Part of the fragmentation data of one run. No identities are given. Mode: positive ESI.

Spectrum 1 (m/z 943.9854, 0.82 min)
msms = [
    (419.7043, 16),
    (438.8492, 23),
    (463.0348, 13),
    (549.8324, 15),
    (643.8647, 17),
    (662.9628, 26),
    (664.8448, 19),
    (743.3394, 19),
    (752.8221, 24),
    (770.8456, 15),
    (801.5766, 17),
    (823.1949, 16),
    (858.0235, 19),
    (943.9914, 100)
]

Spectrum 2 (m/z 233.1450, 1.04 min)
msms = [
    (97.9907, 51),
    (147.0797, 41),
    (175.9493, 27),
    (181.1913, 54),
    (194.1291, 34),
    (217.1907, 39),
    (231.1710, 100)
]

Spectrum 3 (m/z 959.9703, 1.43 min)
msms = [
    (318.8480, 43),
    (438.7901, 51),
    (639.9758, 70),
    (662.8130, 63),
    (685.7535, 60),
    (704.7820, 45),
    (717.3654, 100),
    (831.6953, 69),
    (845.8461, 46),
    (853.0796, 39),
    (858.3427, 76),
    (898.5289, 43),
    (923.0166, 39),
    (959.9780, 61)
]

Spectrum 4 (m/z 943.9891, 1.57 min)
msms = [
    (267.0824, 18),
    (489.8278, 15),
    (513.3707, 16),
    (598.9331, 20),
    (700.7319, 15),
    (711.4944, 24),
    (722.4779, 23),
    (835.7663, 20),
    (842.7025, 16),
    (852.0243, 18),
    (874.9733, 20),
    (921.9976, 17),
    (942.4395, 17),
    (943.9871, 100)
]

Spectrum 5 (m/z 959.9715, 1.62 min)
msms = [
    (239.0656, 100),
    (315.8282, 11),
    (454.1905, 64),
    (678.0571, 56),
    (681.7105, 84),
    (728.8997, 11),
    (751.9372, 56),
    (781.3688, 82),
    (803.5664, 13),
    (829.2356, 51),
    (844.9268, 80),
    (886.9457, 73)
]

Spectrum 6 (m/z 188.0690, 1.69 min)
msms = [
    (100.9324, 63),
    (113.9587, 41),
    (115.0512, 36),
    (116.0546, 51),
    (118.0594, 44),
    (128.9569, 40),
    (143.0742, 50),
    (143.9969, 46),
    (144.0806, 42),
    (144.1021, 65),
    (145.0689, 42),
    (146.0596, 100),
    (149.0051, 22),
    (182.8374, 58)
]

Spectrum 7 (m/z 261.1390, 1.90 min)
msms = [
    (83.0298, 66),
    (91.0530, 62),
    (130.0553, 63),
    (132.0987, 100),
    (144.0016, 61),
    (164.9209, 56),
    (194.1263, 82),
    (197.1132, 56),
    (209.0469, 57),
    (210.8753, 56),
    (216.0015, 63),
    (243.9091, 57),
    (244.1236, 58),
    (245.1478, 65)
]

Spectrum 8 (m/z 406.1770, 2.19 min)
msms = [
    (88.8651, 100),
    (138.0832, 71),
    (239.1078, 71),
    (241.0824, 84),
    (276.1247, 86),
    (298.1432, 75),
    (301.1257, 82),
    (346.1194, 80),
    (349.2032, 88),
    (367.1158, 77),
    (379.1681, 86),
    (388.1598, 80),
    (397.6724, 88),
    (406.1800, 100)
]

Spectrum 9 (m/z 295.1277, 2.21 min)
msms = [
    (94.9064, 50),
    (119.0496, 62),
    (120.0772, 72),
    (136.0630, 57),
    (143.0883, 43),
    (166.0838, 100),
    (182.0817, 40),
    (186.0917, 39),
    (232.0978, 40),
    (239.2318, 50),
    (251.9921, 41),
    (257.2503, 42),
    (274.0813, 52),
    (278.1126, 48)
]

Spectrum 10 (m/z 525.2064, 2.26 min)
msms = [
    (110.0723, 47),
    (122.1620, 41),
    (129.1037, 50),
    (184.0881, 46),
    (311.1135, 31),
    (339.1053, 33),
    (343.9863, 34),
    (424.0456, 31),
    (425.0503, 41),
    (451.6916, 37),
    (464.1874, 31),
    (505.6922, 44),
    (506.7579, 38),
    (525.2136, 100)
]

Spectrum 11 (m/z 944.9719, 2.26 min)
msms = [
    (140.9607, 59),
    (171.0445, 64),
    (266.9779, 79),
    (513.0183, 50),
    (531.1443, 57),
    (579.7177, 100),
    (657.8939, 62),
    (711.5995, 60),
    (714.0280, 60),
    (730.0880, 74),
    (758.9778, 76),
    (821.7050, 64),
    (824.3315, 67),
    (828.8577, 55)
]

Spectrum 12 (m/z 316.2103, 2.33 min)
msms = [
    (95.0848, 34),
    (124.9338, 28),
    (176.0917, 32),
    (194.0568, 21),
    (216.1212, 18),
    (231.0468, 16),
    (257.1380, 19),
    (265.9706, 15),
    (269.1316, 25),
    (276.9950, 16),
    (278.2021, 15),
    (281.1844, 24),
    (295.9135, 18),
    (316.2091, 100)
]

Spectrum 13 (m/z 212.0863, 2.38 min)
msms = [
    (81.0969, 98),
    (114.1030, 14),
    (140.9772, 55),
    (206.0419, 90),
    (212.0879, 100)
]

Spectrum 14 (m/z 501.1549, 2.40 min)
msms = [
    (110.0681, 16),
    (137.0561, 16),
    (167.1443, 20),
    (216.9942, 16),
    (283.1490, 20),
    (297.0549, 17),
    (354.0288, 17),
    (407.1514, 18),
    (424.8533, 19),
    (452.3771, 19),
    (454.2203, 18),
    (486.7090, 21),
    (498.8454, 21),
    (501.1527, 100)
]

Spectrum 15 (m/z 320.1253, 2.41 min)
msms = [
    (111.0433, 100),
    (132.1083, 60),
    (173.1332, 62),
    (175.0555, 75),
    (188.9863, 48),
    (198.1372, 73),
    (203.9447, 45),
    (205.0918, 75),
    (210.1101, 57),
    (249.1496, 50),
    (268.0652, 87),
    (274.1176, 53),
    (277.2073, 68),
    (292.2004, 70)
]

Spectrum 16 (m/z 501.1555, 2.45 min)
msms = [
    (115.0298, 13),
    (130.9966, 10),
    (199.0179, 11),
    (319.2009, 12),
    (341.1425, 11),
    (371.1156, 10),
    (384.1646, 9),
    (409.8344, 10),
    (415.0405, 15),
    (434.0508, 12),
    (452.1570, 10),
    (495.9026, 9),
    (499.2678, 9),
    (501.1593, 100)
]

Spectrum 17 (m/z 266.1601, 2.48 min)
msms = [
    (78.0206, 76),
    (122.0125, 70),
    (165.9346, 52),
    (166.1627, 100),
    (179.8596, 54),
    (195.0676, 66),
    (197.9244, 54),
    (206.0849, 85),
    (225.9147, 61),
    (235.9494, 66),
    (237.1708, 60),
    (238.8627, 51),
    (244.1703, 58),
    (251.1233, 55)
]

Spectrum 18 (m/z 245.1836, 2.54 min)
msms = [
    (121.0974, 25),
    (128.9409, 29),
    (135.0526, 32),
    (155.9173, 36),
    (186.0917, 30),
    (197.1240, 44),
    (206.0505, 28),
    (209.8936, 23),
    (218.0420, 27),
    (237.0971, 25),
    (242.9897, 23),
    (243.0726, 32),
    (243.1358, 34),
    (245.1840, 100)
]

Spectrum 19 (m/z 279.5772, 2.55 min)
msms = [
    (120.0767, 75),
    (135.1197, 66),
    (159.0644, 61),
    (167.0722, 80),
    (199.9566, 56),
    (202.0900, 100),
    (203.0701, 66),
    (223.0977, 68),
    (233.0873, 66),
    (233.9115, 63),
    (241.7751, 76),
    (259.0730, 81),
    (265.2570, 71),
    (277.1375, 56)
]

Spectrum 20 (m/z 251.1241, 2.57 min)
msms = [
    (127.0785, 26),
    (175.9939, 29),
    (192.9824, 8),
    (196.0413, 26),
    (203.9415, 15),
    (213.0685, 30),
    (217.2695, 6),
    (225.0835, 20),
    (230.0976, 30),
    (233.1509, 27),
    (247.2772, 18),
    (251.1249, 100)
]

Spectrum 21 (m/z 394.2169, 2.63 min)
msms = [
    (132.0443, 74),
    (177.0069, 98),
    (186.0185, 85),
    (223.1353, 100),
    (228.1338, 91),
    (261.1243, 96),
    (278.8567, 80),
    (280.9678, 72),
    (286.0448, 80),
    (293.0687, 81),
    (295.1405, 83),
    (329.1682, 72),
    (372.0748, 70),
    (394.2174, 89)
]

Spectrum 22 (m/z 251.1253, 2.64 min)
msms = [
    (131.0856, 31),
    (166.9772, 17),
    (168.1030, 25),
    (171.1175, 25),
    (177.0944, 16),
    (200.8134, 30),
    (211.1935, 17),
    (213.1096, 21),
    (217.1908, 18),
    (232.0768, 19),
    (239.0689, 19),
    (242.0661, 30),
    (249.1123, 18),
    (251.1241, 100)
]

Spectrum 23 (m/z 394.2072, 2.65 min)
msms = [
    (162.1012, 79),
    (197.8293, 82),
    (218.2568, 68),
    (280.0946, 100),
    (286.0314, 71),
    (306.8491, 75),
    (311.1663, 66),
    (313.1883, 73),
    (334.1321, 79),
    (348.2706, 88),
    (350.1749, 75),
    (351.1738, 68),
    (375.1179, 93),
    (376.1786, 70)
]

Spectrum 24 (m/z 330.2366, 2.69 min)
msms = [
    (105.0668, 44),
    (179.1155, 53),
    (182.9960, 56),
    (199.1462, 100),
    (201.0784, 46),
    (215.1306, 44),
    (216.0862, 44),
    (231.1800, 47),
    (267.1011, 45),
    (285.2777, 47),
    (298.0882, 47),
    (298.9445, 44),
    (320.1011, 65),
    (328.1848, 52)
]

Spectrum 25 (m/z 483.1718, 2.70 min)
msms = [
    (137.0561, 39),
    (155.0339, 46),
    (225.0419, 37),
    (239.0995, 48),
    (251.1515, 36),
    (265.1209, 40),
    (358.1412, 52),
    (360.1704, 50),
    (438.5196, 33),
    (446.2219, 35),
    (453.1859, 39),
    (481.2637, 100),
    (481.5328, 50),
    (483.1728, 50)
]

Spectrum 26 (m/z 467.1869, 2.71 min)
msms = [
    (110.0701, 67),
    (136.0675, 100),
    (186.9832, 65),
    (200.0720, 96),
    (239.0870, 65),
    (295.0821, 88),
    (299.0578, 85),
    (315.0715, 67),
    (335.1256, 73),
    (347.1122, 81),
    (386.2229, 69),
    (390.7970, 79),
    (405.2056, 67),
    (452.7789, 67)
]

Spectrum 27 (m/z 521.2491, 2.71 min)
msms = [
    (157.1524, 93),
    (189.0901, 82),
    (275.9956, 76),
    (277.1408, 91),
    (281.1577, 84),
    (283.1502, 80),
    (310.1486, 96),
    (313.1491, 100),
    (361.1681, 84),
    (381.1509, 78),
    (393.1415, 80),
    (469.2090, 78),
    (515.2246, 89),
    (518.2688, 80)
]

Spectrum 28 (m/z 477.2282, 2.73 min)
msms = [
    (225.0867, 7),
    (228.0675, 9),
    (271.1238, 9),
    (273.0640, 8),
    (277.1169, 8),
    (355.6520, 8),
    (364.2270, 10),
    (372.1513, 8),
    (408.1638, 10),
    (409.7133, 9),
    (431.4422, 9),
    (443.4094, 8),
    (474.2581, 9),
    (477.2287, 100)
]

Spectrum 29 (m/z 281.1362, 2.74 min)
msms = [
    (116.0716, 54),
    (161.0258, 50),
    (191.1071, 49),
    (191.9941, 46),
    (220.0391, 44),
    (233.1359, 63),
    (233.1724, 49),
    (237.0664, 49),
    (238.0634, 61),
    (247.1210, 45),
    (251.0915, 51),
    (266.1622, 55),
    (272.1407, 55),
    (281.1346, 100)
]

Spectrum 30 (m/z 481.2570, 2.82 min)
msms = [
    (173.1305, 31),
    (181.0430, 39),
    (238.1494, 29),
    (269.1774, 30),
    (286.1792, 32),
    (293.1434, 31),
    (314.9586, 32),
    (316.9787, 30),
    (334.1099, 28),
    (410.1848, 32),
    (418.1275, 29),
    (472.1929, 37),
    (476.2279, 29),
    (481.2576, 100)
]

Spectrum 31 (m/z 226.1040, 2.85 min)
msms = [
    (99.0435, 79),
    (115.0424, 64),
    (122.9463, 100),
    (123.1120, 73),
    (127.0853, 87),
    (138.9615, 62),
    (141.9582, 59),
    (151.0770, 80),
    (159.9692, 61),
    (167.1133, 68),
    (169.1598, 61),
    (180.0329, 82),
    (182.9851, 61),
    (184.9693, 62)
]

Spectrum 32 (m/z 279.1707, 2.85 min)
msms = [
    (93.0368, 40),
    (120.0810, 100),
    (121.0273, 15),
    (121.1061, 18),
    (196.2142, 21),
    (203.9559, 25),
    (206.0818, 22),
    (207.0887, 16),
    (233.1540, 21),
    (239.9803, 25),
    (255.0650, 30),
    (263.1283, 20),
    (277.0977, 21),
    (277.1407, 7)
]

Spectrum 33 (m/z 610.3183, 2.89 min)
msms = [
    (237.0160, 57),
    (265.1373, 57),
    (267.1513, 61),
    (289.1060, 64),
    (295.1473, 60),
    (298.1433, 55),
    (299.7159, 55),
    (305.1465, 84),
    (305.9605, 55),
    (307.1105, 55),
    (395.2402, 55),
    (527.0882, 59),
    (595.5179, 61),
    (610.3111, 100)
]

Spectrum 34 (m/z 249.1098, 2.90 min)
msms = [
    (115.0554, 9),
    (129.0676, 9),
    (132.0946, 10),
    (137.0585, 10),
    (151.0429, 10),
    (157.0652, 11),
    (165.0538, 10),
    (170.0620, 12),
    (187.0760, 10),
    (189.0739, 11),
    (203.0306, 9),
    (220.7514, 12),
    (247.1337, 10),
    (249.1119, 100)
]

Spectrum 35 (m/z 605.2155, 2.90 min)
msms = [
    (122.0895, 20),
    (197.0797, 18),
    (201.1219, 24),
    (291.1570, 18),
    (446.7604, 22),
    (450.1533, 17),
    (546.3145, 24),
    (588.3225, 27),
    (600.8287, 18),
    (601.9219, 22),
    (602.2540, 21),
    (603.2264, 20),
    (603.6028, 24),
    (605.2221, 100)
]

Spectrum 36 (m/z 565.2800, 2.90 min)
msms = [
    (181.0600, 9),
    (219.1073, 9),
    (297.1716, 10),
    (332.2030, 9),
    (351.0096, 11),
    (409.0895, 10),
    (417.2004, 9),
    (433.1143, 9),
    (521.1511, 11),
    (522.3878, 10),
    (548.1909, 9),
    (562.8356, 11),
    (563.1320, 12),
    (565.2827, 100)
]

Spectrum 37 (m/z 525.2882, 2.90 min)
msms = [
    (152.0769, 39),
    (218.1215, 36),
    (219.1072, 46),
    (228.1338, 42),
    (267.1146, 33),
    (271.1502, 36),
    (281.1347, 42),
    (295.1439, 34),
    (298.0643, 45),
    (340.2132, 33),
    (488.2428, 44),
    (523.2524, 34),
    (523.7624, 34),
    (525.2865, 100)
]

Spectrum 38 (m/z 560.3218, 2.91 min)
msms = [
    (116.0846, 60),
    (145.0161, 55),
    (239.0873, 52),
    (249.0774, 53),
    (253.0699, 56),
    (256.0038, 69),
    (262.9995, 51),
    (301.1130, 56),
    (448.7271, 57),
    (506.5565, 55),
    (543.2985, 100),
    (547.3431, 52),
    (547.6039, 68),
    (557.2308, 55)
]

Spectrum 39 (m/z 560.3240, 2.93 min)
msms = [
    (251.1200, 34),
    (295.1951, 44),
    (309.0632, 37),
    (319.1205, 43),
    (332.1775, 38),
    (389.0641, 34),
    (437.2370, 36),
    (447.1684, 44),
    (470.6590, 40),
    (479.6698, 39),
    (521.2282, 38),
    (543.3051, 100),
    (557.3481, 50),
    (558.2647, 35)
]

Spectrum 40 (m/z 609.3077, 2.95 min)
msms = [
    (261.1339, 20),
    (295.1541, 16),
    (351.1848, 18),
    (365.1547, 22),
    (381.2212, 16),
    (408.8157, 22),
    (450.0645, 24),
    (513.1446, 16),
    (513.2844, 20),
    (515.2657, 25),
    (539.6177, 23),
    (588.5928, 20),
    (591.3688, 18),
    (609.3076, 100)
]

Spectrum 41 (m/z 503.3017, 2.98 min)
msms = [
    (215.0284, 80),
    (287.9935, 78),
    (318.1846, 82),
    (371.2227, 80),
    (375.2177, 91),
    (386.2269, 84),
    (392.7274, 95),
    (407.2235, 93),
    (413.0599, 78),
    (448.2463, 95),
    (460.8058, 93),
    (495.8890, 84),
    (501.2570, 85),
    (503.3003, 100)
]

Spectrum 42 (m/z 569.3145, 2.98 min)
msms = [
    (144.0708, 21),
    (181.0518, 18),
    (235.1154, 30),
    (299.0407, 17),
    (329.1963, 26),
    (350.9533, 18),
    (383.6614, 20),
    (463.1329, 21),
    (477.2534, 24),
    (520.1925, 21),
    (557.3102, 20),
    (566.2921, 18),
    (567.3027, 31),
    (569.3109, 100)
]

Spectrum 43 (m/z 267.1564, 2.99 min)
msms = [
    (115.8636, 14),
    (139.0343, 14),
    (167.1081, 17),
    (181.0518, 18),
    (209.1183, 13),
    (211.1121, 16),
    (211.2076, 16),
    (232.1431, 14),
    (247.1303, 17),
    (249.1010, 16),
    (249.1223, 14),
    (264.8683, 18),
    (265.1410, 41),
    (267.1553, 100)
]

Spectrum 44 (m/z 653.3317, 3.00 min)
msms = [
    (183.0847, 10),
    (223.0963, 10),
    (257.0395, 10),
    (335.1292, 11),
    (418.6525, 11),
    (522.7374, 10),
    (542.8166, 12),
    (546.2627, 10),
    (591.1831, 11),
    (638.5017, 10),
    (646.5483, 12),
    (647.0327, 11),
    (651.7358, 14),
    (653.3401, 100)
]

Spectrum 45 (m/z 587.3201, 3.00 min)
msms = [
    (110.9740, 26),
    (133.0845, 25),
    (220.0685, 25),
    (239.1578, 34),
    (259.1242, 27),
    (260.0942, 29),
    (262.1381, 24),
    (273.0244, 26),
    (347.1122, 27),
    (405.7186, 24),
    (510.5684, 29),
    (531.2814, 25),
    (584.2641, 25),
    (587.3220, 100)
]

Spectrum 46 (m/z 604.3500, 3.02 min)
msms = [
    (101.8923, 40),
    (167.0800, 34),
    (225.0808, 37),
    (265.0403, 32),
    (309.1534, 38),
    (546.2538, 37),
    (551.7800, 37),
    (575.4653, 37),
    (576.5305, 39),
    (587.3246, 75),
    (588.3300, 79),
    (601.2578, 34),
    (601.7801, 39),
    (604.3510, 100)
]

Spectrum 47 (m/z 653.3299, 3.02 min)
msms = [
    (111.0978, 17),
    (132.9538, 17),
    (170.0645, 16),
    (182.0979, 28),
    (183.1252, 16),
    (324.1447, 16),
    (337.1619, 21),
    (431.1778, 24),
    (512.9596, 20),
    (522.4694, 22),
    (553.5158, 18),
    (635.2424, 19),
    (648.5443, 20),
    (653.3342, 100)
]

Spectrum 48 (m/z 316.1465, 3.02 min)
msms = [
    (120.0833, 23),
    (149.0559, 27),
    (155.1008, 27),
    (201.0756, 23),
    (207.0860, 23),
    (207.9548, 22),
    (209.0842, 22),
    (211.0747, 48),
    (216.1155, 22),
    (273.1102, 22),
    (279.1358, 23),
    (298.0779, 24),
    (301.1482, 26),
    (316.1431, 100)
]

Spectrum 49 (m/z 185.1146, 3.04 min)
msms = [
    (112.9494, 17),
    (114.9583, 18),
    (127.0988, 13),
    (141.9525, 6),
    (145.1118, 14),
    (149.0972, 11),
    (159.9718, 8),
    (163.1263, 15),
    (166.1653, 14),
    (183.1360, 18),
    (185.1147, 100)
]

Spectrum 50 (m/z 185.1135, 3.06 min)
msms = [
    (91.9096, 17),
    (97.9690, 17),
    (124.0877, 17),
    (139.9676, 20),
    (142.0237, 12),
    (142.1518, 7),
    (142.9621, 10),
    (161.9642, 18),
    (163.1263, 11),
    (164.0020, 11),
    (169.0978, 9),
    (169.9841, 8),
    (183.1953, 13),
    (185.1134, 100)
]

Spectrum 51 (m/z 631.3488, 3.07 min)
msms = [
    (239.1489, 46),
    (296.0231, 37),
    (347.1532, 35),
    (387.1898, 32),
    (445.2218, 39),
    (466.6948, 32),
    (500.2821, 36),
    (500.8030, 37),
    (612.2539, 45),
    (628.0145, 40),
    (628.5583, 34),
    (629.3600, 39),
    (629.6315, 43),
    (631.3503, 100)
]

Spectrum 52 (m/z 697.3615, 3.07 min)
msms = [
    (177.0863, 22),
    (249.1375, 19),
    (298.2016, 23),
    (363.1036, 25),
    (414.2338, 19),
    (433.0809, 20),
    (498.7030, 25),
    (601.2772, 20),
    (625.3041, 24),
    (668.0505, 22),
    (694.3203, 22),
    (694.9473, 32),
    (695.3334, 20),
    (697.3552, 100)
]

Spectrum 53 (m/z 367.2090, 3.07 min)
msms = [
    (103.0508, 42),
    (173.1266, 39),
    (219.1308, 38),
    (224.9822, 38),
    (235.1063, 35),
    (310.1803, 44),
    (335.1403, 36),
    (353.7142, 34),
    (362.6676, 41),
    (364.8389, 38),
    (365.1418, 100),
    (365.1862, 36),
    (365.2001, 70),
    (367.2084, 100)
]

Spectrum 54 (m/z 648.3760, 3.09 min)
msms = [
    (173.0887, 24),
    (212.1142, 24),
    (283.0668, 24),
    (459.2225, 25),
    (460.5584, 28),
    (553.7175, 24),
    (565.9469, 23),
    (592.7625, 23),
    (631.3550, 36),
    (632.3588, 32),
    (645.2694, 38),
    (646.3164, 31),
    (646.8326, 23),
    (648.3804, 100)
]

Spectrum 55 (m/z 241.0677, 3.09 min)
msms = [
    (78.0206, 46),
    (134.0185, 38),
    (142.9527, 35),
    (147.0918, 51),
    (181.0493, 88),
    (197.1691, 30),
    (199.9934, 29),
    (208.1443, 49),
    (217.2142, 33),
    (221.1182, 42),
    (223.1264, 47),
    (224.1681, 50),
    (239.0832, 100),
    (239.1150, 36)
]

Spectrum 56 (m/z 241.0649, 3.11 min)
msms = [
    (111.0097, 56),
    (149.1361, 47),
    (159.0645, 56),
    (181.0435, 49),
    (181.0814, 65),
    (181.9717, 53),
    (182.0522, 56),
    (183.1765, 49),
    (197.0825, 63),
    (198.9421, 77),
    (199.9737, 59),
    (226.0433, 55),
    (227.0979, 61),
    (239.0863, 100)
]

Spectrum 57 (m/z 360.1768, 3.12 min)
msms = [
    (133.0755, 14),
    (137.0594, 21),
    (162.0706, 19),
    (177.0943, 14),
    (179.0757, 14),
    (227.1908, 12),
    (247.0930, 13),
    (258.1898, 14),
    (285.1198, 12),
    (295.1336, 14),
    (296.1431, 12),
    (320.0941, 15),
    (331.6772, 14),
    (360.1753, 100)
]

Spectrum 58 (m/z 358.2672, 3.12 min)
msms = [
    (137.0771, 53),
    (162.0808, 47),
    (195.1315, 55),
    (199.1817, 62),
    (212.0967, 47),
    (216.0190, 47),
    (227.1715, 70),
    (242.8131, 43),
    (250.1622, 100),
    (252.1145, 49),
    (293.1641, 47),
    (305.1591, 48),
    (331.4090, 57),
    (349.1687, 50)
]

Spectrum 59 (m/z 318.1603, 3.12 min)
msms = [
    (90.0700, 34),
    (151.0747, 29),
    (159.0896, 28),
    (169.9763, 28),
    (177.0572, 28),
    (209.9486, 39),
    (224.7943, 29),
    (253.0477, 32),
    (268.0522, 37),
    (269.1678, 27),
    (276.1380, 34),
    (283.8106, 34),
    (316.1541, 34),
    (318.1646, 100)
]

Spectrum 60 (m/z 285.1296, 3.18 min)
msms = [
    (80.8964, 6),
    (142.0711, 6),
    (172.9028, 6),
    (197.0573, 7),
    (209.7928, 9),
    (224.9706, 9),
    (229.1359, 6),
    (241.0794, 5),
    (251.1169, 6),
    (261.0503, 6),
    (274.2593, 7),
    (276.2041, 8),
    (283.1465, 11),
    (285.1316, 100)
]

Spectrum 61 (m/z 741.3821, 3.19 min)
msms = [
    (216.1067, 9),
    (217.0880, 9),
    (245.0698, 11),
    (265.0464, 10),
    (309.6793, 9),
    (428.1292, 9),
    (475.1862, 13),
    (583.2404, 11),
    (638.9650, 10),
    (669.3322, 11),
    (692.0701, 13),
    (705.3114, 10),
    (738.5607, 12),
    (741.3851, 100)
]

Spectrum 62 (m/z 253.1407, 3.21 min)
msms = [
    (87.9687, 27),
    (131.0558, 22),
    (135.0804, 21),
    (153.0946, 25),
    (159.1222, 29),
    (192.0383, 21),
    (193.0463, 25),
    (210.1417, 23),
    (211.0978, 26),
    (215.0313, 27),
    (219.2066, 23),
    (224.8061, 23),
    (247.1336, 26),
    (253.1411, 100)
]

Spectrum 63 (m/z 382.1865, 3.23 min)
msms = [
    (122.0982, 6),
    (149.0535, 6),
    (187.0868, 6),
    (211.0978, 6),
    (223.0965, 6),
    (248.1414, 9),
    (322.1376, 5),
    (345.8529, 6),
    (349.1921, 5),
    (370.1882, 6),
    (371.1976, 12),
    (371.6908, 5),
    (379.1721, 5),
    (382.1869, 100)
]

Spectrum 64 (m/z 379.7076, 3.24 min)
msms = [
    (165.0078, 68),
    (165.0308, 80),
    (178.1021, 64),
    (224.8479, 64),
    (247.1336, 100),
    (248.1427, 97),
    (252.1366, 73),
    (283.1705, 71),
    (328.1920, 72),
    (349.9326, 83),
    (365.0785, 76),
    (365.8661, 67),
    (372.1668, 85),
    (377.2153, 81)
]

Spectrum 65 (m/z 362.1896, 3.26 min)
msms = [
    (152.0621, 17),
    (175.9783, 17),
    (241.1165, 16),
    (258.1226, 17),
    (299.2061, 20),
    (301.0542, 17),
    (310.0927, 16),
    (321.0812, 16),
    (340.1654, 20),
    (340.6795, 17),
    (345.1981, 21),
    (351.7108, 24),
    (360.1717, 33),
    (362.1891, 100)
]

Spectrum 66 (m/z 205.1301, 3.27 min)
msms = [
    (111.9259, 11),
    (112.1051, 10),
    (120.9464, 10),
    (121.0361, 11),
    (160.1784, 11),
    (165.0845, 11),
    (171.1005, 12),
    (178.1166, 24),
    (179.1236, 17),
    (185.1508, 11),
    (189.0793, 10),
    (195.0675, 10),
    (203.2170, 16),
    (205.1304, 100)
]

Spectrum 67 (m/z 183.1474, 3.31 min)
msms = [
    (97.9494, 20),
    (97.9671, 28),
    (139.9653, 26),
    (141.9621, 27),
    (145.0976, 22),
    (156.1387, 100),
    (158.1521, 25),
    (159.9695, 27),
    (164.0505, 21),
    (167.1083, 54),
    (181.0475, 32),
    (181.0809, 33),
    (181.1163, 30),
    (183.1440, 44)
]

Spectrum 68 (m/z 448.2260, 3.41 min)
msms = [
    (218.1246, 26),
    (220.8313, 20),
    (230.1133, 21),
    (249.1152, 18),
    (251.0761, 18),
    (263.1578, 21),
    (268.1762, 26),
    (279.0733, 19),
    (285.1536, 22),
    (373.2063, 18),
    (420.2838, 18),
    (431.2775, 18),
    (445.2984, 19),
    (448.2263, 100)
]

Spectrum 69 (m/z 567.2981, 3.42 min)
msms = [
    (128.1535, 5),
    (179.1504, 5),
    (335.0897, 5),
    (553.6569, 5),
    (556.3010, 9),
    (556.3073, 8),
    (556.8036, 9),
    (557.3052, 9),
    (561.5194, 5),
    (563.6248, 5),
    (563.7476, 5),
    (564.8059, 19),
    (565.7767, 6),
    (567.2966, 100)
]

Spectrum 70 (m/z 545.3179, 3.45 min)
msms = [
    (140.0830, 60),
    (153.0503, 65),
    (165.0333, 53),
    (219.8414, 53),
    (221.1388, 57),
    (287.1566, 57),
    (337.1620, 92),
    (485.4453, 59),
    (488.2250, 54),
    (501.0081, 57),
    (503.2603, 67),
    (536.5890, 69),
    (542.9659, 100),
    (543.7727, 55)
]

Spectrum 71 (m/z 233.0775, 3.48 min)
msms = [
    (103.0488, 3),
    (103.1316, 5),
    (120.0550, 8),
    (125.0986, 9),
    (147.1135, 8),
    (177.0069, 6),
    (201.1744, 7),
    (207.9491, 9),
    (211.1297, 8),
    (215.0826, 11),
    (222.7623, 1),
    (230.0527, 8),
    (230.9653, 6),
    (233.0778, 100)
]

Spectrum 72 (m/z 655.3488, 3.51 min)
msms = [
    (120.0833, 13),
    (260.1153, 12),
    (261.1371, 15),
    (340.3746, 14),
    (525.8022, 15),
    (601.6093, 15),
    (613.3190, 13),
    (642.6227, 13),
    (644.8484, 15),
    (649.2693, 16),
    (652.8458, 22),
    (653.2921, 16),
    (653.7704, 15),
    (655.3461, 100)
]

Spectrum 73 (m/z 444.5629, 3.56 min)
msms = [
    (189.0712, 49),
    (224.1382, 44),
    (227.1308, 44),
    (243.1202, 49),
    (274.1308, 57),
    (297.1407, 52),
    (303.1125, 53),
    (312.2027, 47),
    (381.2095, 58),
    (430.5045, 56),
    (439.2494, 55),
    (439.9922, 54),
    (442.5090, 53),
    (442.8884, 100)
]

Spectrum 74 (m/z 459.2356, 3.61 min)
msms = [
    (145.0279, 29),
    (204.1067, 28),
    (241.1411, 27),
    (343.8459, 34),
    (433.8848, 34),
    (440.9653, 34),
    (452.2457, 33),
    (453.0121, 38),
    (455.4766, 39),
    (455.8759, 28),
    (456.7986, 34),
    (457.2252, 27),
    (457.5007, 38),
    (459.2361, 100)
]

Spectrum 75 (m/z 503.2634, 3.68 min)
msms = [
    (197.1075, 12),
    (349.1920, 13),
    (407.7297, 15),
    (432.4930, 15),
    (460.9041, 13),
    (478.5773, 13),
    (481.2466, 17),
    (489.5495, 14),
    (495.9394, 13),
    (499.7925, 14),
    (500.0417, 13),
    (501.2533, 13),
    (501.5880, 47),
    (503.2651, 100)
]

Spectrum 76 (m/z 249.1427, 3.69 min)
msms = [
    (104.0492, 21),
    (104.9465, 22),
    (121.0996, 24),
    (131.8933, 10),
    (178.0968, 22),
    (189.1285, 27),
    (206.0962, 30),
    (211.1036, 23),
    (224.1143, 24),
    (233.1511, 21),
    (247.1346, 22),
    (249.1439, 100)
]

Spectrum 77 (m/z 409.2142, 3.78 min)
msms = [
    (132.0581, 61),
    (147.1257, 54),
    (177.1315, 47),
    (196.2090, 49),
    (231.0894, 52),
    (251.1234, 49),
    (294.1840, 49),
    (349.2333, 50),
    (366.1939, 47),
    (373.0392, 71),
    (385.1759, 51),
    (406.0520, 56),
    (407.2093, 100),
    (407.4208, 69)
]

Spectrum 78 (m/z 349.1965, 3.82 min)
msms = [
    (148.0831, 56),
    (151.0379, 62),
    (160.1305, 56),
    (164.1600, 81),
    (212.0763, 59),
    (219.0306, 63),
    (249.1463, 71),
    (250.1557, 74),
    (288.1016, 82),
    (314.1820, 63),
    (331.1806, 74),
    (347.0160, 57),
    (347.1650, 57),
    (349.2009, 100)
]

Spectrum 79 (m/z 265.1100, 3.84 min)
msms = [
    (116.0652, 79),
    (125.0960, 75),
    (127.0539, 100),
    (175.1949, 77),
    (177.1286, 89),
    (199.0262, 80),
    (205.0916, 82),
    (213.0222, 75),
    (216.0481, 89),
    (221.1180, 95),
    (229.1568, 84),
    (235.1062, 80),
    (245.0666, 93),
    (257.1704, 75)
]

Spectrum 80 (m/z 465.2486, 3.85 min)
msms = [
    (95.0848, 83),
    (123.0589, 75),
    (131.0877, 73),
    (173.0579, 78),
    (214.1449, 72),
    (279.1557, 68),
    (297.1096, 78),
    (308.1679, 70),
    (405.1656, 100),
    (409.3105, 83),
    (411.4434, 73),
    (427.1864, 72),
    (459.0600, 78),
    (465.2503, 85)
]

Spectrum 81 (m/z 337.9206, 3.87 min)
msms = [
    (127.0360, 63),
    (151.1627, 65),
    (170.0593, 69),
    (240.9804, 62),
    (245.0385, 57),
    (272.8996, 51),
    (277.1342, 48),
    (277.1674, 54),
    (295.2566, 75),
    (299.1991, 54),
    (322.1911, 63),
    (336.1758, 62),
    (336.2196, 62),
    (337.9196, 100)
]

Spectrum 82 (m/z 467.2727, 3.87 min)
msms = [
    (175.1107, 78),
    (207.0974, 91),
    (221.0381, 89),
    (225.1733, 78),
    (237.1584, 100),
    (251.0947, 94),
    (269.0729, 78),
    (328.0189, 76),
    (417.1270, 98),
    (444.0089, 94),
    (447.1767, 81),
    (447.2650, 81),
    (462.0927, 94),
    (465.2163, 81)
]

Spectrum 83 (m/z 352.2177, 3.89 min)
msms = [
    (135.1035, 45),
    (144.0949, 71),
    (167.0748, 46),
    (196.0249, 58),
    (212.1401, 42),
    (236.1083, 42),
    (245.0168, 45),
    (271.1665, 48),
    (327.1617, 43),
    (333.1975, 54),
    (336.1723, 46),
    (340.8962, 45),
    (350.1821, 59),
    (352.2132, 100)
]

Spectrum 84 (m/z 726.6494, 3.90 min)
msms = [
    (319.1191, 54),
    (356.0351, 47),
    (363.1871, 57),
    (407.2115, 47),
    (533.2609, 54),
    (660.6635, 76),
    (710.2621, 62),
    (711.6154, 56),
    (722.4126, 50),
    (722.6105, 57),
    (723.2366, 48),
    (724.2020, 61),
    (724.3182, 100),
    (724.7521, 60)
]

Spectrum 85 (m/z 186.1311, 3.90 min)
msms = [
    (93.6233, 42),
    (127.0921, 100),
    (156.5941, 47),
    (164.1167, 41),
    (183.6616, 26)
]

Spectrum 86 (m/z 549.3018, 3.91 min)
msms = [
    (184.1340, 44),
    (189.0548, 40),
    (233.1087, 43),
    (237.1127, 42),
    (391.1122, 57),
    (428.2364, 40),
    (537.0226, 49),
    (538.7028, 61),
    (543.0723, 47),
    (544.5529, 50),
    (546.5146, 59),
    (547.1987, 46),
    (547.7809, 58),
    (549.2994, 100)
]

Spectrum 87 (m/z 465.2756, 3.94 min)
msms = [
    (158.9365, 100),
    (213.1793, 84),
    (246.1335, 82),
    (249.1088, 78),
    (291.1502, 93),
    (308.2067, 73),
    (375.1948, 78),
    (395.4579, 76),
    (396.1389, 82),
    (405.2943, 87),
    (424.9889, 78),
    (425.1325, 82),
    (439.9965, 75),
    (450.2505, 82)
]

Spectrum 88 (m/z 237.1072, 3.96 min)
msms = [
    (112.8692, 9),
    (139.0204, 46),
    (179.1263, 36),
    (207.1406, 44),
    (215.0315, 18),
    (219.1133, 41),
    (219.2076, 18),
    (235.1350, 68),
    (237.1098, 100)
]

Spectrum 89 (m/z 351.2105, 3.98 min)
msms = [
    (137.0609, 5),
    (139.0768, 6),
    (142.8480, 5),
    (150.0003, 6),
    (187.0978, 5),
    (209.9083, 5),
    (231.0773, 7),
    (235.1675, 6),
    (279.0729, 7),
    (280.1279, 5),
    (285.9405, 5),
    (304.1947, 5),
    (349.1961, 22),
    (351.2142, 100)
]

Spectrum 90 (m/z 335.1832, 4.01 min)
msms = [
    (137.0610, 43),
    (151.1140, 29),
    (202.1101, 31),
    (203.0364, 37),
    (248.0641, 40),
    (259.0863, 32),
    (281.1817, 42),
    (295.1682, 32),
    (313.1991, 30),
    (319.1480, 34),
    (320.0553, 32),
    (320.2262, 32),
    (333.2111, 53),
    (335.1845, 100)
]

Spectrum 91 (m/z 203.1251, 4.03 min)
msms = [
    (79.9647, 41),
    (139.0769, 42),
    (143.9980, 34),
    (178.1184, 46),
    (185.1203, 100),
    (186.1463, 7),
    (201.1775, 24),
    (203.1252, 26)
]

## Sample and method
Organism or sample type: Homo sapiens
Instrument: maXis
Preparation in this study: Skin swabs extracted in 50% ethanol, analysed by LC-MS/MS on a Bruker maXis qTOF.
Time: day 2
Material: facial skin swab
Title: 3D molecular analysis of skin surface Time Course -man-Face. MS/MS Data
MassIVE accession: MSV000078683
